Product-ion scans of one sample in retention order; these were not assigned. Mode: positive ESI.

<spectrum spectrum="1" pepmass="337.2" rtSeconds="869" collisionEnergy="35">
<Mz>328.2 327.6 325.6 324.4 322.4 320.1 319.4 318.6 308.9 306.7 295.5 293.0 292.0 291.0 262.3 255.8 172.4 166.2 158.2</Mz>
<relInt>23 49 27 48 27 91 310 101 36 24 33 21 29 290 37 77 42 76 1000</relInt>
</spectrum>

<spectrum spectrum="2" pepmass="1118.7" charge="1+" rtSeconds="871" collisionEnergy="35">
<Mz>1101.6 1060.0 877.6</Mz>
<relInt>344 1000 141</relInt>
</spectrum>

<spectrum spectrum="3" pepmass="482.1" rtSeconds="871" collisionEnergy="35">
<Mz>474.2 472.3 469.6 465.5 464.4 463.2 450.1 447.5 445.1 418.2 412.8 384.7 353.1 352.5 326.5 320.0 314.0 301.1 276.1 254.0 236.2 235.5</Mz>
<relInt>313 182 517 356 1000 366 631 324 481 403 178 188 553 248 178 958 178 291 172 171 197 468</relInt>
</spectrum>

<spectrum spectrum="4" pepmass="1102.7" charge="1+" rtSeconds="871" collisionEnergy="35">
<Mz>1084.7 1083.6 1074.7 1044.4 1043.5 971.5 970.5 893.3 892.4 891.5 745.3 666.3 665.3 648.4 647.3 607.3 598.5 514.2 504.2 486.3 485.3 339.3</Mz>
<relInt>383 196 46 277 95 50 43 79 172 77 61 762 1000 243 236 87 52 48 54 197 253 52</relInt>
</spectrum>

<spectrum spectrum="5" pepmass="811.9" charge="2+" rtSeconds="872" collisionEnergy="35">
<Mz>1222.6 1166.6 1165.6 1164.5 1067.6 1066.6 1065.5 995.6 802.3 794.4 793.7 789.5 788.6 738.0 737.1 736.4 728.0 723.0 681.0 680.3 667.0 666.2</Mz>
<relInt>62 71 162 70 34 64 40 33 56 36 76 37 195 93 1000 178 39 149 202 391 66 84</relInt>
</spectrum>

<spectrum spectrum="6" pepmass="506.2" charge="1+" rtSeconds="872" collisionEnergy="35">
<Mz>497.1 489.0 488.3 471.1 463.7 441.4 401.2 389.1 373.4 359.3 346.6 344.2 327.0 326.2 325.1 317.5 309.7 308.7 224.5 178.1 165.1 147.0</Mz>
<relInt>98 183 400 236 68 114 98 68 66 82 70 146 1000 443 392 118 68 638 80 63 976 359</relInt>
</spectrum>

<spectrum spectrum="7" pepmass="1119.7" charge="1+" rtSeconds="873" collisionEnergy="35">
<Mz>1060.4 841.5 739.2 645.0</Mz>
<relInt>1000 628 448 206</relInt>
</spectrum>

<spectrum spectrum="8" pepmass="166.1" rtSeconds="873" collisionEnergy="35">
<Mz>149.1 120.1</Mz>
<relInt>48 1000</relInt>
</spectrum>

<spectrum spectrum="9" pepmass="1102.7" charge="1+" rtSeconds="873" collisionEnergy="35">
<Mz>1084.6 1083.7 1044.6 1043.5 988.6 970.7 892.4 891.5 875.4 746.4 666.3 665.3 648.3 647.3 632.3 608.3 607.3 514.3 504.2 486.3 485.4 339.2</Mz>
<relInt>376 179 165 115 41 48 104 80 44 51 654 1000 177 292 48 41 96 42 80 166 207 54</relInt>
</spectrum>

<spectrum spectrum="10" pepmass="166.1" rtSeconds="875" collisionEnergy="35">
<Mz>149.1 120.1</Mz>
<relInt>40 1000</relInt>
</spectrum>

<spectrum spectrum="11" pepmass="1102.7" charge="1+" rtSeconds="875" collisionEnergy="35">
<Mz>1084.6 1083.6 1044.5 1043.5 971.5 970.6 893.5 892.4 891.5 666.3 665.3 648.4 647.2 632.4 608.3 607.3 514.5 504.2 487.3 486.3 485.3 339.3</Mz>
<relInt>297 217 126 112 43 53 46 128 48 500 1000 150 297 40 78 148 31 63 37 187 221 76</relInt>
</spectrum>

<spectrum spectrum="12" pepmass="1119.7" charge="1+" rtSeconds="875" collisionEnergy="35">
<Mz>1050.5 1034.2 903.5 876.1 649.7</Mz>
<relInt>769 1000 267 318 446</relInt>
</spectrum>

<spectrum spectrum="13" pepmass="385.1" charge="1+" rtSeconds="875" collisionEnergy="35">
<Mz>367.0 352.2 289.0 223.0 146.1</Mz>
<relInt>81 53 21 1000 95</relInt>
</spectrum>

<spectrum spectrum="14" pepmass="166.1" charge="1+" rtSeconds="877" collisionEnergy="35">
<Mz>149.1 120.1</Mz>
<relInt>38 1000</relInt>
</spectrum>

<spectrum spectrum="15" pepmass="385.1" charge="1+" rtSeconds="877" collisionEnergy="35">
<Mz>367.1 352.1 223.1 146.2</Mz>
<relInt>76 47 1000 98</relInt>
</spectrum>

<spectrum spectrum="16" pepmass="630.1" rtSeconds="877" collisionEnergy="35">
<Mz>611.4 595.6 572.2 556.7 549.6 514.4 468.0 464.7 448.4 436.3 433.5 428.1 417.3 415.3 410.1 400.2 387.9 385.2 384.5 316.3 310.8 223.3</Mz>
<relInt>544 156 132 147 1000 189 372 236 151 139 163 484 115 123 328 191 241 308 307 145 111 195</relInt>
</spectrum>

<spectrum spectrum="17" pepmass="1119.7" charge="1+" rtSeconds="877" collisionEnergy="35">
<Mz>1091.3 1079.6 987.3</Mz>
<relInt>1000 234 375</relInt>
</spectrum>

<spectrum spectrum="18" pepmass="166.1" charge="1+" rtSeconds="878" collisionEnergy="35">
<Mz>149.1 120.1</Mz>
<relInt>48 1000</relInt>
</spectrum>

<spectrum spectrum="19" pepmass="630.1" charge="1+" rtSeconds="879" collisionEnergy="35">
<Mz>597.9 594.6 567.5 549.8 511.3 506.2 467.9 466.1 464.9 451.1 430.0 428.2 417.2 411.2 410.4 386.3 384.9 343.3 330.4 311.1 302.9 223.1</Mz>
<relInt>151 140 380 799 150 177 1000 216 897 220 124 978 381 172 111 70 467 320 210 426 152 506</relInt>
</spectrum>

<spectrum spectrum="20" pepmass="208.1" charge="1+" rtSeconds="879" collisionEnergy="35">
<Mz>193.9 192.9 191.1 190.1 184.9 180.1 167.1 166.5 164.1 162.1 152.1 151.0 147.1 146.1 145.2 138.2 134.3 133.1 120.9 90.0 89.2 74.4</Mz>
<relInt>67 124 1000 967 152 145 787 270 141 191 666 329 126 292 88 456 233 231 51 82 181 49</relInt>
</spectrum>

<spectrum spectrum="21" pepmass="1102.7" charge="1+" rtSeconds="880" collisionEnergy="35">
<Mz>1084.8 1083.7 1074.7 1044.5 1043.4 971.6 970.5 892.5 891.4 746.5 666.3 665.3 648.2 647.3 608.4 607.2 504.2 487.3 486.3 485.4 372.2 339.3</Mz>
<relInt>408 223 48 237 121 97 68 108 66 53 853 1000 246 347 65 106 72 48 240 257 46 75</relInt>
</spectrum>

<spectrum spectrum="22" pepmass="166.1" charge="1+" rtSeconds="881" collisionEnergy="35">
<Mz>149.0 120.1</Mz>
<relInt>62 1000</relInt>
</spectrum>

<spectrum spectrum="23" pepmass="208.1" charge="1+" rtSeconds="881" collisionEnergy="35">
<Mz>191.1 190.1 185.2 184.6 180.1 172.2 167.1 166.4 162.3 152.2 151.3 148.8 146.1 145.3 138.2 134.2 133.2 126.1 124.2 118.3 90.2 89.2</Mz>
<relInt>624 739 293 104 496 82 1000 242 111 915 505 177 207 165 378 234 395 98 74 52 207 149</relInt>
</spectrum>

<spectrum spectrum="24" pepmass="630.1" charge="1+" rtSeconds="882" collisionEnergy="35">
<Mz>612.5 611.3 507.2 500.9 494.8 488.0 469.9 466.1 465.4 436.2 428.1 422.2 417.9 399.4 384.7 356.1 340.2 305.3 272.4 268.2 243.6 223.3</Mz>
<relInt>214 1000 275 334 439 321 209 274 176 202 442 476 167 717 317 323 162 226 414 292 313 250</relInt>
</spectrum>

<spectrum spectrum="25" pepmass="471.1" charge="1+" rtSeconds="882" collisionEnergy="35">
<Mz>453.2 407.0 396.2 342.0 325.2 309.2 308.1 278.1 274.2 267.1 256.3 233.1 199.2 179.2</Mz>
<relInt>246 23 747 1000 88 33 264 43 51 83 55 25 42 116</relInt>
</spectrum>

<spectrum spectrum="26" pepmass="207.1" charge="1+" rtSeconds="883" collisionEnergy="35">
<Mz>190.1 189.1 175.1 165.0 161.1 151.1 146.2 145.1 133.1 101.3 89.2</Mz>
<relInt>160 95 32 37 22 1000 51 375 522 22 235</relInt>
</spectrum>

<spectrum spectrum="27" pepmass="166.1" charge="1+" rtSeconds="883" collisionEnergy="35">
<Mz>149.1 120.1</Mz>
<relInt>40 1000</relInt>
</spectrum>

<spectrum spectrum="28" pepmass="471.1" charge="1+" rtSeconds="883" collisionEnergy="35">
<Mz>453.0 407.1 396.0 342.0 325.2 308.1 278.2 274.3 272.2 267.1 256.1 244.9 199.1 198.1 179.1 162.0 145.2</Mz>
<relInt>268 39 659 1000 63 325 24 37 27 80 27 26 44 27 90 24 20</relInt>
</spectrum>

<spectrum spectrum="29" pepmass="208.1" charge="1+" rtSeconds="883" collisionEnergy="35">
<Mz>198.6 191.0 190.1 185.0 181.1 180.1 173.2 167.1 166.0 164.1 162.1 152.2 151.2 149.3 146.2 138.1 137.1 134.2 133.1 116.3 90.3 89.2</Mz>
<relInt>75 213 687 398 53 177 183 1000 187 92 153 595 688 48 221 486 60 322 182 62 113 175</relInt>
</spectrum>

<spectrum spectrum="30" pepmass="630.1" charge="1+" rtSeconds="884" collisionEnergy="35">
<Mz>612.3 611.2 593.1 585.2 565.1 556.4 555.2 549.6 510.3 484.3 483.5 464.9 457.1 439.2 436.6 428.1 418.6 384.9 369.3 352.1 222.3 209.3</Mz>
<relInt>616 126 152 268 184 605 286 274 280 272 175 878 283 248 146 131 238 1000 152 253 143 319</relInt>
</spectrum>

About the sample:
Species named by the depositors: Brassica oleracea var. capitata
Mass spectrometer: LTQ-FT (Thermo Fisher Scientific)
This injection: treatment: 0t compost; organism: Brassica oleracea var. capitata; tissue: leaf; cultivar: YR Seisyun
Study: Effect of compost for cabbage metabolites
